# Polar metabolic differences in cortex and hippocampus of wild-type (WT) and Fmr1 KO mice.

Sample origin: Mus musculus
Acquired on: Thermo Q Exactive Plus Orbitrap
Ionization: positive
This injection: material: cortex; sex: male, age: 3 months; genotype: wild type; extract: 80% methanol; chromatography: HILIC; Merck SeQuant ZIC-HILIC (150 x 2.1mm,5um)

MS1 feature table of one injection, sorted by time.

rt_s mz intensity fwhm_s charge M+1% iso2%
871 112.051 6.8e4 56 - - -
871 99.092 5.3e4 22 - - -
871 184.073 5.2e4 73 - - -
871 106.087 4.9e4 16 - - -
871 170.118 4.6e4 15 - - -
871 187.097 4.2e4 32 - - -
871 126.091 3.4e4 18 - - -
872 884.524 2.0e5 23 - - -
874 105.070 4.5e4 9 - - -
874 314.269 4.4e4 25 - - -
874 122.071 4.1e4 26 - - -
875 885.105 6.5e4 18 - - -
875 130.123 4.5e4 19 - - -
878 933.663 3.6e5 16 - - -
878 163.075 4.7e4 13 - - -
878 217.107 4.4e4 22 - - -
879 212.165 4.8e4 7 - - -
879 140.011 4.0e4 10 - - -
881 175.131 4.6e4 16 - - -
885 761.259 8.0e4 7 - - -
885 129.048 4.5e4 12 - - -
885 86.006 4.3e4 31 - - -
887 243.186 7.5e4 60 - - -
887 987.701 6.8e4 19 - - -
888 884.840 1.6e5 13 - - -
890 840.599 1.0e5 20 - - -
890 115.054 3.8e4 12 - - -
891 988.702 2.8e5 29 - - -
891 884.419 6.7e4 15 - - -
891 193.095 5.6e4 132 - - -
891 202.217 3.9e4 10 - - -
893 933.886 2.7e5 23 - - -
893 105.070 4.5e4 23 - - -
894 840.297 6.3e4 13 - - -
897 216.157 5.4e4 20 - - -
898 932.775 1.0e5 12 - - -
898 86.006 4.0e4 15 - - -
901 840.449 9.2e4 32 - - -
903 840.650 8.9e4 16 - - -
903 218.211 4.5e4 72 - - -
904 884.786 2.1e5 6 - - -
904 761.382 6.2e4 23 - - -
906 188.130 5.2e4 66 - - -
906 129.048 5.1e4 15 - - -
906 73.077 4.4e4 31 - - -
906 152.107 4.3e4 15 - - -
907 988.937 9.4e4 19 - - -
907 140.011 3.8e4 10 - - -
909 934.220 5.2e4 15 - - -
909 120.024 4.0e4 15 - - -
910 761.321 6.5e4 12 - - -
910 109.076 5.0e4 28 - - -
912 215.154 5.8e5 9 1 13 -
912 186.114 4.7e4 22 - - -
912 167.154 4.6e4 9 - - -
913 104.107 5.5e5 7 - - -
913 934.109 1.3e5 13 - - -
913 988.997 1.2e5 60 - - -
913 99.092 5.4e4 31 - - -
913 240.142 4.9e4 63 - - -
913 172.097 4.6e4 56 - - -
915 251.200 4.0e4 12 - - -
916 884.419 1.0e5 23 - - -
917 933.663 2.6e5 10 - - -
917 218.186 3.9e4 19 - - -
919 884.472 1.0e5 26 - - -
919 118.091 4.9e4 15 - - -
920 143.154 3.9e4 26 - - -
923 124.076 5.4e4 80 - - -
923 253.216 5.0e4 61 - - -
923 140.011 3.9e4 15 - - -
926 840.650 9.9e4 9 - - -
926 198.185 4.2e4 15 - - -
926 107.086 4.0e4 32 - - -
926 213.094 3.9e4 9 - - -
928 111.117 4.2e4 13 - - -
929 95.050 4.8e4 54 - - -
929 97.065 3.6e4 23 - - -
931 933.442 5.7e4 10 - - -
932 840.548 7.3e4 15 - - -
932 311.945 4.9e4 22 - - -
932 84.012 4.9e4 29 - - -
934 884.840 1.2e5 15 - - -
934 164.128 4.3e4 19 - - -
934 79.022 4.0e4 19 - - -
934 288.196 3.9e4 16 - - -
934 169.086 3.2e4 12 - - -
935 212.164 5.2e4 37 - - -
935 297.242 3.8e4 25 - - -
935 177.958 3.4e4 12 - - -
936 251.200 5.7e4 29 - - -
936 81.070 5.2e4 61 - - -
936 136.076 5.0e4 12 - - -
936 139.075 4.8e4 50 - - -
936 198.185 4.7e4 51 - - -
936 249.185 3.5e4 10 - - -
938 934.053 1.9e5 9 - - -
938 840.348 1.5e5 9 - - -
938 840.447 8.9e4 16 - - -
938 166.123 4.6e4 12 - - -
938 145.986 4.4e4 16 - - -
938 112.076 4.3e4 9 - - -
938 152.107 4.3e4 13 - - -
938 536.165 3.8e4 12 - - -
938 272.185 3.7e4 15 - - -
939 122.006 4.5e4 10 - - -
939 271.227 4.1e4 9 - - -
941 153.091 4.2e4 15 - - -
942 934.163 7.5e4 25 - - -
942 163.075 4.5e4 44 - - -
942 86.006 4.3e4 15 - - -
942 186.185 4.1e4 26 - - -
944 140.011 4.7e4 10 - - -
945 118.091 4.8e4 12 - - -
945 126.091 4.7e4 15 - - -
947 933.609 2.4e5 15 - - -
947 212.105 5.3e4 16 - - -
947 130.123 3.4e4 16 - - -
948 126.055 4.0e4 18 - - -
950 840.697 7.2e4 16 - - -
950 143.154 5.0e4 29 - - -
951 884.787 1.8e5 13 - - -
951 988.937 1.1e5 42 - - -
951 106.087 4.6e4 44 - - -
951 123.117 4.3e4 12 - - -
953 118.091 5.0e4 18 - - -
953 187.096 4.5e4 66 - - -
953 73.077 3.8e4 22 - - -
953 147.113 3.5e4 9 - - -
954 988.761 1.8e5 16 - - -
954 884.577 1.8e5 22 - - -
954 124.041 4.4e4 16 - - -
955 933.941 2.5e5 7 - - -
955 169.086 4.0e4 13 - - -
955 175.131 3.8e4 9 - - -
957 152.107 4.2e4 16 - - -
960 988.584 2.0e5 9 - - -
960 130.123 4.3e4 9 - - -
961 129.048 4.6e4 18 - - -
963 884.472 1.3e5 10 - - -
963 140.126 4.3e4 25 - - -
966 222.112 5.1e4 25 - - -
966 884.840 4.9e4 13 - - -
966 119.040 4.0e4 19 - - -
966 174.149 3.4e4 10 - - -
967 988.644 2.4e5 29 - - -
967 765.377 4.8e4 13 - - -
967 152.057 4.4e4 13 - - -
967 122.071 4.1e4 13 - - -
969 95.050 4.6e4 9 - - -
970 164.128 4.5e4 28 - - -
970 142.159 4.5e4 10 - - -
970 126.055 3.9e4 15 - - -
972 297.242 4.7e4 15 - - -
973 186.185 3.9e4 10 - - -
974 933.497 1.1e5 10 - - -
979 934.054 1.8e5 12 - - -
980 934.166 1.2e5 12 - - -
985 884.840 6.2e4 7 - - -
